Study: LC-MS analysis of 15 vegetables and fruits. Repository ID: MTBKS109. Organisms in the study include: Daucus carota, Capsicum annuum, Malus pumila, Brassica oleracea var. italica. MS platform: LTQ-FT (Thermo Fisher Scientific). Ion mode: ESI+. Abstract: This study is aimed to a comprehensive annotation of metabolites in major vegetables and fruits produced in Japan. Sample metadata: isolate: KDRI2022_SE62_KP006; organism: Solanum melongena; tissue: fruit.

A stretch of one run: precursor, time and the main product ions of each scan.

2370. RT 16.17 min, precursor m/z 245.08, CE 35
(112.85 1000)
(227.09 24)

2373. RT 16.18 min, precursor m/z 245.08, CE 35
(83.98 165)
(97.98 15)
(112.86 724)
(113.88 663)
(123.82 15)
(125.94 54)
(133.06 25)
(156.04 454)
(157.92 14)
(159.09 17)
(162.04 24)
(163.12 15)
(173.95 126)
(177.25 15)
(185.85 83)
(192.52 12)
(200.07 68)
(201.28 42)
(202.37 34)
(204.95 74)
(210.01 34)
(211.22 30)
(216.08 43)
(218.08 110)
(228.05 1000)
(229.28 60)
(230.35 17)
(231.20 17)

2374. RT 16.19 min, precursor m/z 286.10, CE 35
(123.89 1000)
(146.92 23)
(154.92 21)
(163.07 61)
(171.06 20)
(184.97 77)
(186.88 22)
(189.10 42)
(196.10 28)
(196.99 73)
(223.94 62)
(225.05 69)
(226.32 33)
(228.33 20)
(239.49 37)
(240.30 69)
(241.61 33)
(243.13 29)
(244.47 41)
(245.17 36)
(250.09 42)
(254.12 68)
(267.26 51)
(268.14 252)
(269.13 46)
(276.95 22)
(279.69 48)
(280.38 25)

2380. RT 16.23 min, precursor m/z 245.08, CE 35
(112.85 1000)
(226.87 27)

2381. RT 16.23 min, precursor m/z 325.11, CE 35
(144.84 10)
(162.91 13)
(212.04 38)
(262.99 21)
(268.14 1000)
(269.22 209)
(271.02 23)
(288.83 74)
(306.94 34)

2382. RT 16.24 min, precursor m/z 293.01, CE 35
(176.08 11)
(176.98 122)
(201.05 18)
(202.99 432)
(230.99 26)
(246.85 1000)
(274.94 287)

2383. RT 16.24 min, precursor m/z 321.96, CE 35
(176.00 14)
(192.96 23)
(200.06 17)
(275.88 10)
(277.92 1000)
(303.17 19)
(304.15 11)

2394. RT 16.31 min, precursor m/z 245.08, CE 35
(112.88 1000)
(226.99 30)

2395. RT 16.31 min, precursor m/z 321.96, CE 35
(176.02 10)
(259.82 10)
(277.89 1000)
(304.08 13)

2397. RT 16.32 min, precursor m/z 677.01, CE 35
(245.10 178)
(329.47 164)
(334.63 116)
(394.17 136)
(415.21 393)
(416.46 169)
(433.06 1000)
(438.49 89)
(455.23 168)
(505.56 321)
(515.01 106)
(518.54 106)
(542.80 613)
(578.89 708)
(641.39 214)
(642.08 136)
(650.26 308)
(658.26 146)
(659.21 363)

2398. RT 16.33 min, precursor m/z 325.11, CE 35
(212.01 30)
(252.86 11)
(262.93 30)
(268.12 1000)
(269.13 232)
(270.99 17)
(288.82 75)
(306.84 39)

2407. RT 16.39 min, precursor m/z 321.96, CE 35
(175.94 16)
(192.98 23)
(199.98 15)
(259.94 12)
(277.87 1000)
(302.95 13)
(304.01 15)

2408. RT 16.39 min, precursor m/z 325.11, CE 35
(162.81 11)
(212.12 28)
(262.95 18)
(268.10 1000)
(269.20 216)
(270.98 22)
(288.81 70)
(306.89 31)

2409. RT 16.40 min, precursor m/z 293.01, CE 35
(117.94 13)
(175.91 23)
(176.93 117)
(201.07 14)
(202.95 404)
(230.80 22)
(246.86 1000)
(274.90 261)

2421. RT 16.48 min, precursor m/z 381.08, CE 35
(139.03 14)
(184.93 12)
(200.91 204)
(218.94 312)
(227.36 18)
(228.24 11)
(234.82 40)
(239.90 20)
(247.02 14)
(248.94 42)
(251.17 32)
(256.90 11)
(265.05 72)
(273.10 11)
(275.01 135)
(276.97 11)
(282.99 29)
(290.84 220)
(308.25 72)
(318.94 396)
(320.76 20)
(335.07 41)
(336.96 573)
(340.04 14)
(345.13 53)
(348.34 18)
(362.89 1000)
(364.01 31)

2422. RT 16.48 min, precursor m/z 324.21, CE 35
(212.09 34)
(268.09 1000)
(280.00 11)
(305.88 14)

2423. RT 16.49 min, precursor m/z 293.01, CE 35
(118.04 13)
(176.00 30)
(176.94 128)
(201.06 15)
(202.94 422)
(230.79 24)
(246.90 1000)
(274.85 236)

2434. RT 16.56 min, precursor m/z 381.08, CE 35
(200.87 306)
(218.21 39)
(218.90 294)
(245.04 47)
(247.08 91)
(248.16 27)
(248.91 33)
(263.88 41)
(265.04 70)
(275.06 120)
(276.97 31)
(282.93 34)
(290.31 145)
(290.95 239)
(292.01 41)
(300.98 33)
(307.21 39)
(308.32 104)
(319.01 342)
(334.26 51)
(335.13 75)
(336.98 394)
(339.40 33)
(344.93 148)
(353.66 43)
(362.20 68)
(362.91 1000)
(363.53 61)

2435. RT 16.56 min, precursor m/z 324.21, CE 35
(207.03 12)
(212.04 31)
(261.97 10)
(268.12 1000)
(279.94 15)
(305.91 15)

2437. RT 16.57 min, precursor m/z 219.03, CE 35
(89.99 53)
(105.95 93)
(133.04 43)
(136.98 20)
(140.98 23)
(145.07 28)
(147.03 63)
(148.01 32)
(149.18 21)
(154.79 29)
(156.98 35)
(159.09 45)
(161.00 44)
(162.94 30)
(172.98 380)
(174.01 70)
(174.92 40)
(176.45 24)
(177.11 60)
(183.04 38)
(184.01 18)
(186.86 50)
(189.07 26)
(191.05 662)
(200.93 1000)
(201.97 170)
(203.16 92)
(210.10 34)

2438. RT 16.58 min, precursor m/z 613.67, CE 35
(188.34 80)
(215.28 104)
(235.05 135)
(288.45 71)
(296.08 196)
(306.27 109)
(307.34 65)
(351.73 54)
(355.08 1000)
(369.14 353)
(396.82 166)
(409.22 169)
(415.25 252)
(421.71 316)
(432.04 228)
(432.94 257)
(436.04 269)
(450.82 101)
(454.62 103)
(467.05 324)
(479.03 925)
(484.02 522)
(486.38 142)
(495.96 151)
(546.28 234)
(570.53 107)
(595.67 276)
(597.09 236)

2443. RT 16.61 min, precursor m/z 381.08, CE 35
(193.99 28)
(200.99 201)
(219.05 222)
(235.16 25)
(249.09 32)
(250.83 22)
(260.86 40)
(263.96 33)
(265.01 38)
(266.06 33)
(274.91 123)
(283.07 21)
(290.89 262)
(293.18 36)
(306.14 30)
(307.13 26)
(308.28 102)
(316.62 59)
(319.02 604)
(321.16 25)
(322.18 28)
(332.24 34)
(335.13 111)
(336.04 59)
(336.99 819)
(339.79 38)
(344.88 173)
(362.90 1000)

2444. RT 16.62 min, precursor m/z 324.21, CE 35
(207.03 16)
(212.02 40)
(261.89 13)
(268.13 1000)
(279.89 14)

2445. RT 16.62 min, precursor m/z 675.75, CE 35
(268.21 515)
(318.07 259)
(405.86 102)
(457.10 174)
(483.24 1000)
(546.44 403)
(577.60 372)
(609.18 164)
(657.64 384)

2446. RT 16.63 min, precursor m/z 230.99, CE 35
(85.36 62)
(86.07 61)
(97.99 54)
(114.89 72)
(140.94 56)
(142.82 57)
(143.93 92)
(144.96 88)
(158.82 172)
(159.88 62)
(160.92 45)
(168.89 312)
(171.06 51)
(174.95 48)
(183.02 106)
(184.07 138)
(184.98 607)
(186.88 63)
(187.96 53)
(188.96 100)
(189.98 47)
(194.97 125)
(202.01 181)
(203.07 180)
(212.05 450)
(213.00 1000)
(214.02 89)
(221.79 102)

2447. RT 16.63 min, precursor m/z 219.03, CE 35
(89.69 20)
(105.95 74)
(117.00 19)
(119.88 17)
(122.94 55)
(126.94 21)
(129.13 38)
(132.94 39)
(141.06 58)
(145.12 54)
(147.02 22)
(149.22 40)
(154.86 32)
(157.04 18)
(158.85 24)
(163.01 58)
(173.00 279)
(174.05 40)
(174.99 72)
(176.87 59)
(177.87 18)
(183.15 22)
(189.03 31)
(191.02 633)
(200.11 70)
(201.00 1000)
(202.04 217)
(203.32 27)

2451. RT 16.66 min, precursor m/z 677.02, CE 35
(241.07 692)
(291.19 212)
(409.19 310)
(484.95 652)
(487.00 163)
(557.37 196)
(578.91 1000)
(640.94 218)

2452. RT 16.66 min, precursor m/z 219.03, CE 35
(86.95 13)
(91.03 22)
(94.98 17)
(96.92 16)
(105.88 62)
(108.90 17)
(121.00 14)
(122.98 15)
(129.94 13)
(133.03 15)
(135.91 17)
(141.02 22)
(146.93 30)
(149.06 18)
(154.95 16)
(156.19 19)
(159.03 48)
(163.12 48)
(172.92 255)
(173.91 14)
(176.48 44)
(177.11 35)
(182.97 40)
(189.00 21)
(191.03 567)
(200.98 1000)
(202.02 99)
(203.03 74)

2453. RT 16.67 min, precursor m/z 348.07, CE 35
(136.01 310)
(141.87 56)
(148.03 73)
(165.08 64)
(166.97 63)
(173.16 267)
(185.92 1000)
(198.78 59)
(200.98 336)
(212.83 69)
(213.97 87)
(216.13 228)
(217.98 52)
(232.92 51)
(270.51 58)
(271.21 76)
(281.05 285)
(284.78 74)
(301.94 72)
(312.33 70)
(317.24 49)
(320.35 55)
(329.58 146)
(330.24 633)
(330.94 126)
(336.10 51)
(337.23 86)
(339.25 54)

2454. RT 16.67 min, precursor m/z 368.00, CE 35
(248.93 339)
(260.90 326)
(272.89 11)
(278.87 1000)
(290.99 25)
(306.96 31)
(308.95 416)
(324.02 19)
(325.04 90)
(327.08 14)
(332.83 13)
(350.95 168)
